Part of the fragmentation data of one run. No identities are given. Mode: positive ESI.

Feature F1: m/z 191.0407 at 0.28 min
strong (>30%): 191.041
medium (5-30%): 173.030 135.003 134.019 62.982 80.948
weak (<5%): 132.988 88.022 174.014 146.027 174.034 133.065 83.022 82.945 84.081 120.004 174.998

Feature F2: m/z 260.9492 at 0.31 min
strong (>30%): 135.003 80.948 82.945
medium (5-30%): 229.032
weak (<5%): 134.019 244.118 136.007 216.123 132.988 164.930 164.921 142.901 194.023 140.904 72.081 203.053 118.087 114.066

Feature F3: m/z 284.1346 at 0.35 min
strong (>30%): 152.057 226.045
medium (5-30%): 80.948 227.049 153.060
weak (<5%): 90.977 149.019 164.921 153.054 158.964 169.986 163.976

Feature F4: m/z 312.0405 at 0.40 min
strong (>30%): 176.066 80.948 137.046
medium (5-30%): 181.010 135.003 177.069 164.921 276.090 156.934 82.945 150.059 138.907
weak (<5%): 196.866 294.101 104.053 133.032 250.107 142.939

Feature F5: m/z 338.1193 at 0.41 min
strong (>30%): 176.066
medium (5-30%): 135.003 164.921 80.948 248.087 82.945 160.076 164.030 177.069 234.981 338.119 90.977
weak (<5%): 188.066 226.045 222.879 203.053 149.019 164.931

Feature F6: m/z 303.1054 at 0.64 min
strong (>30%): 303.106
medium (5-30%): 90.977 253.880 208.883
weak (<5%): 123.907 80.948

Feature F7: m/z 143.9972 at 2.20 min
strong (>30%): 84.960
medium (5-30%): 100.112 114.115 102.970
weak (<5%): 72.081 121.966 120.024 122.020 125.986 120.981 56.965 85.076 116.972 115.119 143.997 98.060

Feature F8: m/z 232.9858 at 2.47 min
strong (>30%): 153.029 232.986
medium (5-30%): 125.936 84.960 210.951 154.033
weak (<5%): 78.904 119.909 133.861 63.024 62.987

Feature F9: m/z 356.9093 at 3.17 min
strong (>30%): 90.977 220.935
medium (5-30%): 288.923 91.891 316.898 291.214
weak (<5%): 170.162 85.896

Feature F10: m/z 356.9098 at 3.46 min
strong (>30%): 90.977 220.935
medium (5-30%): 288.922 190.845
weak (<5%): 143.949 60.057 248.752 226.864 221.115 235.769 220.180

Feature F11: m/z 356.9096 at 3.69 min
strong (>30%): 90.977 220.935 288.922
weak (<5%): 335.807 218.019 326.347 68.072 238.918

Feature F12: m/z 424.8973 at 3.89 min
strong (>30%): 90.977 220.935 288.923
medium (5-30%): 91.891 89.060 257.010 238.782 84.021 84.872

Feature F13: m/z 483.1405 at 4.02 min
strong (>30%): 164.921 142.939
medium (5-30%): 255.211 90.977 273.222 141.019
weak (<5%): 81.070 288.923 220.935 159.117 195.165 368.319 89.060 91.891 64.978 95.093 54.043

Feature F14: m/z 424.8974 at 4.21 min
strong (>30%): 90.977 220.935 288.922
medium (5-30%): 80.948 411.192
weak (<5%): 384.842 294.239 349.760 155.139 167.922 65.991 317.234 136.870 64.006 63.024

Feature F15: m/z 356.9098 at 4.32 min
strong (>30%): 90.977 220.935
medium (5-30%): 288.923
weak (<5%): 129.831 201.164 300.769 210.860 229.988 303.900 122.857 88.912

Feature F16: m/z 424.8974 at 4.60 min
strong (>30%): 90.977 220.935 288.922
medium (5-30%): 303.058
weak (<5%): 221.938 106.901 250.221 68.905 145.059 206.011 80.948 54.962 53.950

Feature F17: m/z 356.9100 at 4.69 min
strong (>30%): 90.977 220.935
medium (5-30%): 288.922 289.175
weak (<5%): 343.737 199.779 91.892 253.818 98.074 121.882 103.069 98.918

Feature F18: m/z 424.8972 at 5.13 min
strong (>30%): 90.977 220.935 288.922
medium (5-30%): 89.060 91.891
weak (<5%): 80.948 289.925 59.050 194.152 60.977

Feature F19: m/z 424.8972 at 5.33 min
strong (>30%): 90.977 220.935
medium (5-30%): 288.922
weak (<5%): 80.948 369.088 158.965 202.156 119.014 111.007

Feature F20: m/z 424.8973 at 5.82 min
strong (>30%): 90.977 220.935
medium (5-30%): 288.922 80.948
weak (<5%): 239.281 91.891 335.358 149.970 54.052 84.981 59.978 61.936

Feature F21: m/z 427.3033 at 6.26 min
strong (>30%): 427.303
medium (5-30%): 90.977
weak (<5%): 199.134 64.978 169.137 95.856 90.980 54.963 75.976

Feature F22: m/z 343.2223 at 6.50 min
strong (>30%): 343.222 80.948
medium (5-30%): 90.977 140.069 89.060 59.039 204.913
weak (<5%): 202.080 56.016

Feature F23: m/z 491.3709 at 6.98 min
strong (>30%): 491.371
medium (5-30%): 90.977 91.891
weak (<5%): 184.890 107.084 226.252 223.095 200.048 54.052

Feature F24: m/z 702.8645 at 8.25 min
strong (>30%): 226.952 90.977 158.964
medium (5-30%): 362.927
weak (<5%): 227.955 373.957 559.473 373.092 544.715 163.068 188.217 138.049 212.056 140.875 343.013 643.091 287.101 81.065

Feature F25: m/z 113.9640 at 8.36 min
strong (>30%): 71.029
medium (5-30%): 80.035 72.028 90.001 62.024 72.081 72.937 100.024
weak (<5%): 58.066 83.038 99.006 91.001 69.045 67.029 90.948 82.014 100.006 81.033

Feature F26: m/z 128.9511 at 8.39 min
strong (>30%): 87.004 113.964
medium (5-30%): 77.999 96.009 86.007
weak (<5%): 88.953 111.969 112.967 87.055 98.014 110.020 60.045

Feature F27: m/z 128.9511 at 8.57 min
strong (>30%): 87.004 113.964
medium (5-30%): 77.999 88.953 86.007 96.009 87.055
weak (<5%): 111.969 100.024 110.020 84.081 105.004 112.967 72.937 77.001 118.035 84.045

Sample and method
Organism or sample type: Homo sapiens
MS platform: Q Exactive
Sample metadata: material: serum
Data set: U19 T1000 Serum Untargeted Metabolomics
MassIVE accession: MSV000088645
